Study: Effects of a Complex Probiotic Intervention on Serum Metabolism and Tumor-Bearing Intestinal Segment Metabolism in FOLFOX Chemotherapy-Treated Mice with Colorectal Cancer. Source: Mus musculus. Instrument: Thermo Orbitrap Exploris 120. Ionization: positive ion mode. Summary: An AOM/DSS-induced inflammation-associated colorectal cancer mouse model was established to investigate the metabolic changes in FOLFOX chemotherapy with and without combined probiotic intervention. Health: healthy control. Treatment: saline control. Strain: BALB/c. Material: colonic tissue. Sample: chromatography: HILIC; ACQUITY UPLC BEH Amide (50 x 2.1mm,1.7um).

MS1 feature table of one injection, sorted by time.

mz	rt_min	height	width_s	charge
517.742	4.50	3.9e5	4	2
389.132	4.50	3.6e5	6	-
201.964	4.50	2.6e5	8	-
258.095	4.50	1.8e5	8	-
338.076	4.51	2.2e6	4	1
402.056	4.51	6.3e5	6	1
424.038	4.51	3.4e5	7	-
310.992	4.51	3.2e5	3	-
452.012	4.51	2.7e5	3	-
543.075	4.51	2.0e5	5	-
387.089	4.51	2.0e5	12	-
292.982	4.51	1.9e5	3	-
283.045	4.52	2.6e6	5	1
305.027	4.52	1.2e6	6	-
424.064	4.52	6.6e5	5	1
302.164	4.52	4.8e5	3	2
220.003	4.52	4.5e5	7	-
179.982	4.52	3.8e5	7	-
446.046	4.52	3.6e5	5	-
488.258	4.52	2.1e5	4	-
164.008	4.53	1.6e6	7	-
605.310	4.53	1.0e6	4	2
293.098	4.53	9.9e5	12	1
283.967	4.53	3.3e5	9	-
185.990	4.53	3.2e5	8	-
327.009	4.53	2.6e5	6	-
299.970	4.53	2.6e5	9	-
422.978	4.53	2.4e5	7	-
249.108	4.53	1.9e5	45	-
1019.119	4.54	2.3e5	7	-
401.918	4.54	2.3e5	14	-
582.165	4.55	3.8e5	3	-
150.058	4.55	2.3e5	50	-
174.112	4.55	2.3e5	9	-
841.415	4.55	2.3e5	3	-
1018.976	4.55	2.2e5	4	-
350.066	4.56	2.3e6	7	1
235.092	4.56	1.0e6	47	-
307.083	4.56	2.7e5	3	-
185.070	4.57	9.5e5	3	-
635.141	4.57	7.4e5	5	1
433.562	4.57	4.3e5	3	3
368.077	4.57	3.9e5	7	-
754.179	4.57	3.7e5	3	-
392.113	4.57	3.3e5	5	-
663.687	4.57	2.5e5	3	-
389.105	4.57	2.3e5	12	-
669.079	4.57	2.3e5	4	-
694.715	4.59	5.4e5	3	3
601.335	4.59	4.1e5	6	1
651.115	4.59	2.5e5	4	-
243.151	4.59	2.1e5	44	-
98.985	4.59	2.1e5	3	-
1114.751	4.60	5.3e5	6	-
415.135	4.60	4.8e5	4	-
724.070	4.60	3.6e5	3	-
893.792	4.61	1.7e6	3	-
894.460	4.61	8.8e5	3	-
347.074	4.61	8.4e5	7	-
325.092	4.61	7.2e5	7	-
1114.605	4.61	5.8e5	6	-
1116.751	4.61	3.8e5	5	-
184.009	4.62	6.7e5	7	-
1114.459	4.62	6.4e5	4	-
366.053	4.62	5.6e5	7	-
1045.531	4.62	5.3e5	3	2
1114.316	4.62	4.8e5	7	-
455.155	4.62	3.5e5	5	-
908.220	4.62	3.5e5	3	-
1116.606	4.62	3.0e5	3	-
394.087	4.62	2.9e5	4	-
262.032	4.62	2.6e5	9	-
389.121	4.63	5.6e5	6	-
643.970	4.63	2.5e5	3	-
561.749	4.63	2.2e5	5	-
441.176	4.63	1.8e5	5	-
185.071	4.64	2.7e6	7	-
125.000	4.64	9.0e5	7	-
487.098	4.64	8.2e5	6	-
304.032	4.64	7.7e5	8	-
352.064	4.64	3.7e5	9	-
1114.890	4.64	3.2e5	5	-
1066.375	4.64	2.9e5	5	-
1114.033	4.64	2.8e5	5	-
585.071	4.64	2.5e5	5	-
556.820	4.64	1.8e5	11	2
286.087	4.65	2.4e6	9	1
222.029	4.65	2.0e6	8	1
342.016	4.65	1.3e6	8	-
326.014	4.65	7.7e5	9	-
86.096	4.65	6.0e5	9	-
427.107	4.65	5.7e5	6	-
940.067	4.65	5.5e5	5	-
98.985	4.65	4.9e5	7	-
1117.036	4.65	4.5e5	3	-
1096.075	4.65	4.1e5	4	3
304.098	4.65	3.9e5	7	-
1117.179	4.65	3.8e5	5	-
1096.577	4.65	3.8e5	3	-
243.074	4.65	3.0e5	9	-
499.973	4.65	2.9e5	9	-
822.434	4.65	2.4e5	5	-
204.147	4.65	2.3e5	19	-
198.088	4.65	2.1e5	9	-
1116.890	4.65	2.0e5	10	-
439.965	4.65	1.9e5	6	-
545.958	4.65	1.9e5	7	-
284.032	4.65	1.8e5	9	-
340.028	4.66	1.8e6	11	1
939.781	4.66	5.9e5	3	-
1096.242	4.66	5.0e5	3	-
393.235	4.66	3.8e5	3	-
939.494	4.66	3.2e5	3	-
521.968	4.66	3.1e5	9	-
334.054	4.66	2.2e5	11	-
363.999	4.67	4.6e5	9	-
341.988	4.67	3.9e5	10	-
443.965	4.67	3.2e5	11	-
696.556	4.67	3.0e5	3	-
696.757	4.67	2.5e5	3	-
414.884	4.67	2.2e5	17	-
580.298	4.67	2.0e5	3	-
421.983	4.67	2.0e5	9	-
345.078	4.69	1.1e6	5	-
486.255	4.69	4.2e5	3	2
696.155	4.69	3.5e5	3	-
375.224	4.70	7.0e5	2	-
605.266	4.70	4.0e5	3	2
423.991	4.70	2.1e5	9	-
437.261	4.71	1.9e6	3	2
218.984	4.71	2.3e5	52	-
771.000	4.71	2.2e5	4	3
357.934	4.71	2.1e5	22	-
761.178	4.71	2.1e5	6	-
478.769	4.72	1.0e6	5	2
442.747	4.72	6.2e5	4	2
869.345	4.72	3.3e5	4	-
309.166	4.72	3.0e5	20	-
676.383	4.72	2.4e5	5	-
396.832	4.72	1.8e5	30	-
760.553	4.72	1.8e5	6	-
760.928	4.73	5.7e5	5	-
760.803	4.73	4.7e5	5	-
761.054	4.73	3.9e5	5	-
323.697	4.73	2.9e5	3	-
676.270	4.73	2.7e5	3	-
869.205	4.73	2.4e5	4	-
869.631	4.73	2.3e5	4	-
761.305	4.73	2.0e5	4	-
869.774	4.73	1.9e5	3	-
760.678	4.74	3.6e5	6	-
676.494	4.74	2.5e5	4	-
380.858	4.75	2.5e5	31	-
275.934	4.75	1.9e5	44	-
300.682	4.76	6.3e5	3	2
451.240	4.76	5.7e5	9	3
413.256	4.76	2.8e5	3	2
664.786	4.76	2.0e5	3	2
673.300	4.78	2.3e5	4	2
358.185	4.78	2.1e5	5	-
480.778	4.79	2.8e5	3	-
282.157	4.79	1.9e5	4	-
116.070	4.80	2.0e6	34	1
197.101	4.80	5.4e5	11	-
175.126	4.80	4.7e5	20	-
295.078	4.80	2.0e5	10	-
328.695	4.81	2.7e6	3	2
175.106	4.81	2.4e5	14	-
158.092	4.84	2.4e6	12	1
115.086	4.84	2.4e5	32	-
189.134	4.85	1.6e6	20	1
176.116	4.85	1.3e6	14	-
133.097	4.85	9.2e5	21	-
561.285	4.85	4.7e5	3	2
157.108	4.85	2.1e5	14	-
130.086	4.87	1.2e6	13	1
301.152	4.87	7.5e5	3	-
170.092	4.87	5.9e5	28	1
84.081	4.87	5.1e5	19	-
305.186	4.87	2.8e5	28	-
169.094	4.87	2.5e5	9	-
364.203	4.88	6.6e5	3	2
175.108	4.88	5.9e5	16	-
325.160	4.89	7.5e5	7	1
279.686	4.89	3.1e5	7	2
252.163	4.90	2.0e5	6	-
353.194	4.91	2.1e5	5	-
272.171	4.91	2.0e5	10	-
514.292	4.92	6.7e5	3	2
110.071	4.92	5.6e5	31	-
185.115	4.92	4.7e5	7	-
343.196	4.92	2.3e5	3	3
240.111	4.93	8.0e5	4	-
916.277	4.93	2.7e5	6	3
491.762	4.93	2.0e5	3	-
916.722	4.93	1.8e5	10	-
916.388	4.94	3.5e5	6	-
1030.937	4.94	2.1e5	8	-
1030.686	4.94	1.9e5	6	2
385.717	4.96	5.0e5	3	2
916.166	4.96	1.9e5	7	3
161.128	4.97	1.9e6	5	1
341.218	4.97	2.7e5	10	-
144.102	4.97	2.3e5	5	-
106.086	4.98	3.1e5	38	-
233.642	4.98	2.3e5	6	-
149.023	4.99	1.9e5	38	-
529.949	5.01	3.6e5	3	3
794.421	5.01	1.8e5	3	2
152.070	5.03	5.0e5	94	-
193.132	5.03	2.2e5	6	-
214.647	5.03	2.1e5	4	-
179.128	5.05	3.3e5	4	-
208.156	5.05	3.2e5	12	-
244.190	5.05	1.9e5	34	-
175.143	5.06	5.3e5	9	1
243.157	5.07	6.4e5	4	2
222.001	5.07	2.3e5	48	-
186.123	5.07	1.9e5	10	-
262.907	5.09	3.6e5	37	-
175.111	5.09	2.3e5	13	-
139.050	5.09	2.2e5	34	-
369.250	5.11	2.9e6	6	1
104.070	5.11	5.6e5	38	-
74.060	5.11	4.7e5	36	-
185.128	5.11	2.3e5	7	-
136.062	5.11	2.0e5	49	-
330.201	5.11	2.0e5	6	-
146.081	5.11	1.9e5	38	-
188.176	5.12	1.4e6	35	1
151.061	5.12	3.6e5	88	-
278.881	5.12	3.3e5	37	-
166.086	5.12	2.7e5	40	-
99.055	5.12	1.8e5	42	-
122.081	5.13	1.1e6	38	1
251.166	5.13	3.4e5	6	2
308.188	5.13	1.9e5	5	-
226.180	5.14	3.3e5	38	1
151.625	5.14	3.1e5	6	2
228.196	5.15	5.4e5	35	1
276.196	5.15	4.9e5	32	1
288.253	5.15	2.7e5	38	1
279.677	5.15	1.9e5	6	2
300.892	5.17	3.1e5	21	-
123.055	5.17	2.2e5	38	-
316.865	5.17	2.2e5	32	-
290.269	5.17	1.8e5	56	-
114.066	5.18	2.8e6	63	-
179.118	5.18	4.2e5	100	-
616.177	5.18	3.4e5	9	1
126.055	5.18	2.3e5	44	-
97.076	5.21	1.4e6	33	1
219.174	5.21	2.1e5	10	-
142.948	5.23	7.5e5	36	-
158.922	5.23	4.7e5	38	-
164.930	5.23	3.4e5	31	-
120.081	5.24	4.5e5	27	1
165.138	5.24	2.5e5	20	-
151.123	5.24	2.0e5	21	-
220.925	5.25	4.2e5	17	-
111.091	5.25	3.5e5	33	-
236.899	5.25	2.3e5	17	-
144.982	5.26	1.3e6	53	-
72.081	5.26	9.0e5	48	1
146.980	5.26	6.6e5	52	-
137.107	5.26	3.0e5	28	1
180.904	5.26	2.9e5	26	-
177.138	5.26	2.5e5	20	1
89.107	5.29	6.2e5	42	-
146.165	5.36	4.5e5	21	-
130.159	5.44	9.5e5	14	1
322.910	5.46	1.8e5	27	-
260.212	5.48	1.9e5	17	1
74.096	5.56	1.3e6	18	-
74.096	5.67	2.0e6	6	-
74.096	5.72	2.4e6	4	-
107.967	5.87	1.6e6	33	-
102.128	5.87	1.1e6	5	-
